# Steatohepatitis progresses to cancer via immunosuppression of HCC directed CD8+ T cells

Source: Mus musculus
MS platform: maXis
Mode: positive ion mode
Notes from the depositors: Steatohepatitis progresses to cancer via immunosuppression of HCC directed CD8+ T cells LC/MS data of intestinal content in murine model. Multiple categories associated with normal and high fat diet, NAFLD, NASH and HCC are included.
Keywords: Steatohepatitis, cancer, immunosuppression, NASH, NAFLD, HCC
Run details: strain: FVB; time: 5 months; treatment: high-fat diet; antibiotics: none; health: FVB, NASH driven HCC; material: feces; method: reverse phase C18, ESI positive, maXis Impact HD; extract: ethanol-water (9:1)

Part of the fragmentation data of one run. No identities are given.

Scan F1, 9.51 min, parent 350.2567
dominant [>50%]	350.257
major [15-50%]	331.217
minor [4-15%]	112.027, 131.002, 149.013, 231.145, 313.206, 313.267, 331.292, 332.282

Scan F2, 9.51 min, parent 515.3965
dominant [>50%]	350.256
major [15-50%]	142.025, 231.143, 350.760, 513.352
minor [4-15%]	223.049, 331.217, 351.258, 387.242, 512.306

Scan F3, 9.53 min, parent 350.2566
dominant [>50%]	331.215, 350.260
major [15-50%]	112.027, 295.187, 313.204
minor [4-15%]	223.046, 239.232, 296.153, 313.276, 314.204

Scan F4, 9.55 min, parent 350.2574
dominant [>50%]	331.214, 350.256
major [15-50%]	112.027, 149.010, 295.195, 313.204, 313.274
minor [4-15%]	109.103, 123.087, 147.042

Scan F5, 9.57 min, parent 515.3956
dominant [>50%]	142.026, 350.253, 513.352
major [15-50%]	231.142, 331.213, 350.757, 512.296
minor [4-15%]	149.015, 313.203, 349.241

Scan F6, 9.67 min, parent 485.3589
dominant [>50%]	485.358
minor [4-15%]	197.080, 321.275, 482.374, 483.344, 483.382
trace [<4%]	151.115, 161.133, 322.284, 399.299

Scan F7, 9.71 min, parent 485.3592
dominant [>50%]	485.359
major [15-50%]	483.380
minor [4-15%]	197.079, 321.276, 483.304
trace [<4%]	191.103, 195.102, 237.179, 482.329, 482.364

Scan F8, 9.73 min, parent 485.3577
dominant [>50%]	483.379, 485.357
minor [4-15%]	197.077, 321.275, 483.313
trace [<4%]	223.094, 231.135, 322.277

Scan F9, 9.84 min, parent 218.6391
dominant [>50%]	149.010, 207.132
major [15-50%]	95.083, 130.999, 135.118, 167.018, 217.111
minor [4-15%]	198.129, 209.159, 216.143

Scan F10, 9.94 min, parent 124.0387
dominant [>50%]	124.039
trace [<4%]	122.018

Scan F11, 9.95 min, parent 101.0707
dominant [>50%]	101.071
major [15-50%]	85.521

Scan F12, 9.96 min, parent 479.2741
dominant [>50%]	479.277
minor [4-15%]	147.118, 173.134, 384.329, 423.364, 459.374, 460.366, 477.304, 477.326, 477.383

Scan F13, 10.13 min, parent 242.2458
dominant [>50%]	242.246
minor [4-15%]	83.085, 126.053, 132.989, 143.103, 150.091, 184.076, 209.092, 218.142, 224.152

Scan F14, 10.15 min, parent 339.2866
dominant [>50%]	339.284
major [15-50%]	123.113, 228.140, 256.147, 279.237, 325.272, 337.102, 337.268
minor [4-15%]	195.138, 263.239

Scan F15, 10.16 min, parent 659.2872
dominant [>50%]	659.289
minor [4-15%]	140.068, 657.403, 657.477, 657.511
trace [<4%]	263.231, 558.222, 639.302, 639.477, 655.473

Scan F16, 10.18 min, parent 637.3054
dominant [>50%]	637.306
major [15-50%]	337.021, 581.243
minor [4-15%]	393.085, 525.182, 582.246
trace [<4%]	147.116, 394.094, 469.120, 635.482

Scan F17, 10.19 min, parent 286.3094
dominant [>50%]	286.306
minor [4-15%]	84.089, 85.100, 86.096, 137.970, 143.053, 175.090, 221.181, 284.302, 284.325

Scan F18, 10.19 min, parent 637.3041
dominant [>50%]	637.305
major [15-50%]	581.243
minor [4-15%]	147.116, 337.024, 393.084, 525.174, 582.247
trace [<4%]	175.016, 469.115, 526.180

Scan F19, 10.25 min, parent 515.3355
dominant [>50%]	515.334
major [15-50%]	513.349
minor [4-15%]	205.120, 239.238, 462.285, 480.272, 495.382, 497.319, 501.391, 512.303

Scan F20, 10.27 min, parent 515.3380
dominant [>50%]	515.336
major [15-50%]	513.355
minor [4-15%]	234.084, 235.093, 261.109, 462.259, 513.316
trace [<4%]	147.117, 197.076, 213.167

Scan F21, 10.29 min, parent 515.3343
dominant [>50%]	515.332
major [15-50%]	513.355
minor [4-15%]	159.119, 211.144, 462.279, 497.317, 497.350, 512.403
trace [<4%]	313.051, 497.404

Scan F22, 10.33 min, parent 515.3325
dominant [>50%]	515.333
major [15-50%]	513.348
minor [4-15%]	109.106, 175.076, 206.087, 337.261, 462.264, 497.326
trace [<4%]	126.023, 480.282

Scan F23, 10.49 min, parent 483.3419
dominant [>50%]	483.341
minor [4-15%]	481.362
trace [<4%]	189.163, 203.070, 231.206, 261.164, 313.262, 338.699, 477.751, 481.275

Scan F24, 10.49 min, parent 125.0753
dominant [>50%]	115.960, 116.967

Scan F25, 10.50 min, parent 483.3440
dominant [>50%]	483.343
minor [4-15%]	481.364
trace [<4%]	133.101, 191.101, 258.162, 341.306, 393.282, 480.315, 481.327, 481.491

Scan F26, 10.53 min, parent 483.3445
dominant [>50%]	483.344
major [15-50%]	481.363
trace [<4%]	140.070, 153.130, 187.077, 228.195, 300.155, 338.217, 415.736, 445.273

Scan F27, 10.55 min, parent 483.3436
dominant [>50%]	483.343
major [15-50%]	481.360
trace [<4%]	140.067, 203.071, 275.203, 359.236, 458.120, 480.341, 480.414, 481.803

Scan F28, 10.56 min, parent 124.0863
dominant [>50%]	124.087
minor [4-15%]	80.049

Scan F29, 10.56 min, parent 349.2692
dominant [>50%]	349.267
minor [4-15%]	272.992, 347.248
trace [<4%]	96.044, 133.069, 195.114, 208.135, 305.248, 307.016, 343.299

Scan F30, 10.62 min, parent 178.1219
dominant [>50%]	178.121
minor [4-15%]	119.048

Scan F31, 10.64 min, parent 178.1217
dominant [>50%]	178.120
minor [4-15%]	111.098, 117.087, 119.047, 131.057

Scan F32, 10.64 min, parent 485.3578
dominant [>50%]	483.340, 485.357
minor [4-15%]	204.071, 313.276, 376.308, 392.343

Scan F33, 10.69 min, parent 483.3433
dominant [>50%]	483.343
major [15-50%]	481.364
minor [4-15%]	313.252, 335.709, 480.343, 481.254, 481.322
trace [<4%]	243.128, 309.328, 467.366

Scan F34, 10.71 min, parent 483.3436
dominant [>50%]	483.343
major [15-50%]	481.365
trace [<4%]	149.099, 313.210, 313.277, 464.282, 467.345, 468.322, 481.199, 481.278

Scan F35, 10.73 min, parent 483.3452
dominant [>50%]	483.341
major [15-50%]	481.363
minor [4-15%]	165.131, 166.084, 469.320, 480.352, 481.238, 481.318
trace [<4%]	172.907, 259.215

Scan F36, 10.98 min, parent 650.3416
dominant [>50%]	366.144, 650.344
major [15-50%]	138.053, 186.074, 264.273, 279.001, 279.230, 647.390, 647.467, 648.457

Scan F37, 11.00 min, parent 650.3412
dominant [>50%]	366.135, 647.486, 650.341
major [15-50%]	186.072, 204.085, 264.262, 279.228, 367.146, 381.026, 647.402

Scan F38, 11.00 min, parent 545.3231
dominant [>50%]	543.397, 545.322
major [15-50%]	542.391
minor [4-15%]	203.128, 227.144, 339.275, 542.316, 542.481, 543.349
trace [<4%]	393.219

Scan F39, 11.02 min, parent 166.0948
dominant [>50%]	166.095
major [15-50%]	84.955, 93.071, 120.076, 124.090, 124.119, 126.103, 137.100, 142.972
minor [4-15%]	149.099

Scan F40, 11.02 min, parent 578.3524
dominant [>50%]	575.467, 578.353
major [15-50%]	123.113, 557.455, 559.475, 560.476, 561.482, 575.409, 576.413, 576.464

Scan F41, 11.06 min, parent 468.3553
dominant [>50%]	468.359
minor [4-15%]	165.090, 305.280, 465.366, 466.374
trace [<4%]	96.089, 193.039, 310.314, 413.391, 431.321

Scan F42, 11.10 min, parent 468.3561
dominant [>50%]	468.352
major [15-50%]	186.065, 465.334, 465.361, 466.376
minor [4-15%]	81.074, 165.096, 186.982, 328.320, 413.229

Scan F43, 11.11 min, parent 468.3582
dominant [>50%]	468.355
minor [4-15%]	147.114, 165.162, 181.055, 186.063, 305.275, 380.778, 455.500, 465.371, 466.367

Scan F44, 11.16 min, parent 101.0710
dominant [>50%]	101.070
minor [4-15%]	89.002

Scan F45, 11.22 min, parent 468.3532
dominant [>50%]	468.353
minor [4-15%]	110.102, 161.128, 186.073, 191.009, 219.164, 359.217, 428.866, 465.360, 466.385

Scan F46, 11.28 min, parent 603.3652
dominant [>50%]	603.365
major [15-50%]	601.472
minor [4-15%]	559.480, 585.479, 600.469, 601.358, 601.399
trace [<4%]	82.074, 109.095, 305.246

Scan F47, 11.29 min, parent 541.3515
dominant [>50%]	541.353
major [15-50%]	538.404
minor [4-15%]	539.392
trace [<4%]	126.058, 170.053, 233.083, 262.148, 456.448, 470.313, 539.322

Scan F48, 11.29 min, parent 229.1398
dominant [>50%]	229.138
major [15-50%]	163.969
minor [4-15%]	118.968, 119.976, 123.089, 129.968, 134.949, 184.088, 189.115, 218.143

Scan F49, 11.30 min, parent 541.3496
dominant [>50%]	541.349
minor [4-15%]	234.083, 262.166, 538.385, 539.359, 539.398
trace [<4%]	130.085, 485.287, 506.494, 525.387

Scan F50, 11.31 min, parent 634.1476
dominant [>50%]	634.150
major [15-50%]	300.063, 357.056, 358.072, 631.452, 632.394
minor [4-15%]	373.107, 374.100, 523.461, 632.459

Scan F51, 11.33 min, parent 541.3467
dominant [>50%]	541.346
minor [4-15%]	175.071, 234.084, 262.151, 265.272, 538.295, 538.389, 539.290, 539.371, 539.404

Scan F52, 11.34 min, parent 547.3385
dominant [>50%]	547.337
minor [4-15%]	544.402, 545.410
trace [<4%]	133.102, 164.084, 279.230, 343.260, 527.411, 544.509, 545.365

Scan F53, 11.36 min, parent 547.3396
dominant [>50%]	547.338
major [15-50%]	544.403, 545.413
minor [4-15%]	89.061, 223.168, 279.233, 292.230, 377.166, 545.344, 545.496

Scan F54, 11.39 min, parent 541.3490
dominant [>50%]	541.349
minor [4-15%]	234.085, 235.089
trace [<4%]	329.251, 485.284, 538.309, 538.403, 539.312, 539.369, 539.424

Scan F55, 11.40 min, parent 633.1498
dominant [>50%]	633.145
major [15-50%]	373.099, 374.097, 631.436, 631.487
minor [4-15%]	285.004, 371.097, 525.456, 630.463, 631.386

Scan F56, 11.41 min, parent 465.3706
dominant [>50%]	465.366
major [15-50%]	463.358
minor [4-15%]	155.013, 249.252, 310.223, 360.240, 378.408, 417.400, 424.736, 463.173

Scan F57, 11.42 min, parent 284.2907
dominant [>50%]	284.294
major [15-50%]	261.893
minor [4-15%]	163.030, 166.975, 192.870, 210.875, 212.121, 215.885, 244.849, 265.219

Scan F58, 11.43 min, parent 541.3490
dominant [>50%]	541.349
major [15-50%]	234.084
minor [4-15%]	235.090, 539.392
trace [<4%]	151.111, 175.070, 317.687, 538.337, 538.392, 539.335

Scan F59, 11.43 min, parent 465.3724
dominant [>50%]	465.368
minor [4-15%]	151.074, 190.083, 251.199, 283.189, 294.276, 319.304, 462.507, 463.321, 463.361

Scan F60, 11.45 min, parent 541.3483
dominant [>50%]	541.348
major [15-50%]	234.084
minor [4-15%]	235.091
trace [<4%]	175.072, 266.942, 330.236, 538.318, 538.384, 539.333, 539.392

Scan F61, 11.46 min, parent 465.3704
dominant [>50%]	465.371
minor [4-15%]	95.084, 132.031, 134.107, 177.165, 330.249, 342.303, 350.124, 445.326, 463.348

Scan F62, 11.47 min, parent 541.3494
dominant [>50%]	541.347
major [15-50%]	234.085
minor [4-15%]	235.093, 539.405
trace [<4%]	175.075, 175.151, 233.078, 503.411, 538.385, 539.329

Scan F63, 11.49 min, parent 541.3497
dominant [>50%]	541.348
major [15-50%]	234.084
minor [4-15%]	539.365
trace [<4%]	175.072, 235.088, 252.095, 522.359, 538.403, 539.285, 539.400

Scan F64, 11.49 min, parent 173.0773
dominant [>50%]	173.076
major [15-50%]	130.061
minor [4-15%]	133.930, 151.940, 153.953

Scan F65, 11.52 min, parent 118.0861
dominant [>50%]	118.085
minor [4-15%]	76.931

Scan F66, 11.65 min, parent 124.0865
dominant [>50%]	124.086
major [15-50%]	123.092, 124.039
trace [<4%]	124.005, 124.111

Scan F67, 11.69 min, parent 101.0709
dominant [>50%]	101.070
minor [4-15%]	98.003

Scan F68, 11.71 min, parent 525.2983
dominant [>50%]	525.299
minor [4-15%]	233.059, 468.228, 469.235, 523.372
trace [<4%]	220.105, 364.270, 522.443, 522.621, 523.344

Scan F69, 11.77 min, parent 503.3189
dominant [>50%]	179.106, 219.175, 447.252, 501.396, 503.315
major [15-50%]	153.089, 211.080, 220.176, 239.107, 501.428

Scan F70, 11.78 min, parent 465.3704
dominant [>50%]	463.376, 465.372
major [15-50%]	445.368, 446.378
minor [4-15%]	97.102, 127.077, 137.053, 139.075, 191.102, 373.302

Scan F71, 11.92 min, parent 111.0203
dominant [>50%]	88.004, 97.008, 100.012, 106.015
major [15-50%]	91.004, 98.007, 101.016, 101.864, 109.018

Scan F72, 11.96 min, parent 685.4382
dominant [>50%]	685.438
major [15-50%]	683.522
minor [4-15%]	119.081, 184.074, 275.241, 307.270, 514.781, 559.492, 682.535, 683.455

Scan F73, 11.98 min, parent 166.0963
dominant [>50%]	124.082, 125.078
major [15-50%]	148.083, 148.115

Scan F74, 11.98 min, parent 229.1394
dominant [>50%]	229.138
minor [4-15%]	141.013, 145.952, 182.897, 184.884, 189.113

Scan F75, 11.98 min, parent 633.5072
dominant [>50%]	523.447, 631.487, 633.513
major [15-50%]	145.102, 163.150, 209.153, 279.226, 541.455, 616.480, 631.538

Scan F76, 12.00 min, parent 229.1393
dominant [>50%]	229.142
minor [4-15%]	146.083, 158.798, 181.969, 182.976, 184.878, 186.976, 188.979, 190.103, 205.014

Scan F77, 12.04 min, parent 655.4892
dominant [>50%]	655.495
minor [4-15%]	106.070, 169.098, 235.125, 377.268, 543.470, 544.492, 545.496, 652.378, 653.508

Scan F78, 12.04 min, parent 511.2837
dominant [>50%]	142.936
major [15-50%]	319.262, 459.350, 508.406, 509.314, 511.286
minor [4-15%]	279.223, 389.348, 441.326, 508.821

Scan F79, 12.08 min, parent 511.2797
dominant [>50%]	142.937
major [15-50%]	153.090, 279.233, 319.260, 459.344, 508.543, 509.313, 511.282
minor [4-15%]	508.389, 508.413

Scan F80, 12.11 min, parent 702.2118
dominant [>50%]	299.060, 355.067, 371.098
major [15-50%]	223.061, 225.044, 281.052, 356.074, 359.029, 372.096, 445.120

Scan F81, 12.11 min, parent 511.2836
dominant [>50%]	142.937
major [15-50%]	279.229, 319.273, 508.400
minor [4-15%]	160.952, 319.233, 419.392, 469.254, 509.275, 509.322

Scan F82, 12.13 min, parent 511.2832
dominant [>50%]	142.939, 511.288
major [15-50%]	319.263
minor [4-15%]	163.149, 283.266, 508.395, 508.544, 509.376, 509.400, 509.545

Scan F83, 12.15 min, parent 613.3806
dominant [>50%]	613.383
minor [4-15%]	83.070, 95.085, 213.159, 279.080, 420.382, 548.389, 611.371, 611.400, 611.432

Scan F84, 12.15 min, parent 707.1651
dominant [>50%]	707.172
major [15-50%]	355.068, 356.074, 357.064, 373.098, 704.545, 705.505
minor [4-15%]	703.512, 703.571, 704.515

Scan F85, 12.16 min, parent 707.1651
dominant [>50%]	707.166
major [15-50%]	223.059, 703.554, 705.540
minor [4-15%]	225.041, 357.066, 361.024, 372.105, 373.104, 447.134

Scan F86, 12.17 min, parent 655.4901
dominant [>50%]	655.491
minor [4-15%]	109.099, 133.099, 169.047, 213.114, 235.129, 279.227, 335.152, 442.326, 653.473

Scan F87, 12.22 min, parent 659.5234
dominant [>50%]	657.504, 659.519
major [15-50%]	656.494
minor [4-15%]	179.110, 235.125, 337.170, 340.159, 517.395, 627.447, 657.397

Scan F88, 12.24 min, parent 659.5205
dominant [>50%]	657.504, 659.525
major [15-50%]	337.168, 656.452, 656.498, 657.407
minor [4-15%]	81.036, 123.118, 587.580, 655.483

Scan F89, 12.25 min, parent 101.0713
dominant [>50%]	101.071
major [15-50%]	100.075
minor [4-15%]	100.990

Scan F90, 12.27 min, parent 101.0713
dominant [>50%]	101.072
minor [4-15%]	100.076

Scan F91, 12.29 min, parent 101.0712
dominant [>50%]	101.071
major [15-50%]	100.076
minor [4-15%]	100.512

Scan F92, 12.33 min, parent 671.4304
dominant [>50%]	671.431
major [15-50%]	669.408, 669.462, 669.512
minor [4-15%]	303.226, 345.200, 363.275, 394.267, 635.415, 668.495

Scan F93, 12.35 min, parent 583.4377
dominant [>50%]	581.458, 583.440
major [15-50%]	149.098
minor [4-15%]	264.266, 371.281, 473.435, 491.444, 545.488, 546.506, 581.362

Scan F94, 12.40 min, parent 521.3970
dominant [>50%]	301.214, 302.218
major [15-50%]	242.162, 243.163, 279.229, 303.220, 465.333, 518.347, 519.417
minor [4-15%]	241.157

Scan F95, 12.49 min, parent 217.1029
dominant [>50%]	217.101
minor [4-15%]	117.954, 122.072, 160.108, 171.092, 175.081
trace [<4%]	119.083

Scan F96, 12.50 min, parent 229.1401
dominant [>50%]	229.141
minor [4-15%]	145.951, 163.961, 164.121, 166.988, 186.962
trace [<4%]	188.976

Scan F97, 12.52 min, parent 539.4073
dominant [>50%]	539.406
major [15-50%]	173.094, 258.154, 264.271, 282.277
minor [4-15%]	174.093, 299.312, 469.327, 522.485, 523.509

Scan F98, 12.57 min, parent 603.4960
dominant [>50%]	587.503, 600.465, 601.476, 603.503
major [15-50%]	137.131, 279.233, 307.261, 489.398, 585.502, 588.500

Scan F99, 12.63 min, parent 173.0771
dominant [>50%]	173.080
major [15-50%]	130.059

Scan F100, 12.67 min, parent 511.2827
dominant [>50%]	142.937, 511.285
major [15-50%]	509.397
minor [4-15%]	100.072, 107.966, 144.924, 251.128, 257.202, 508.545, 509.547
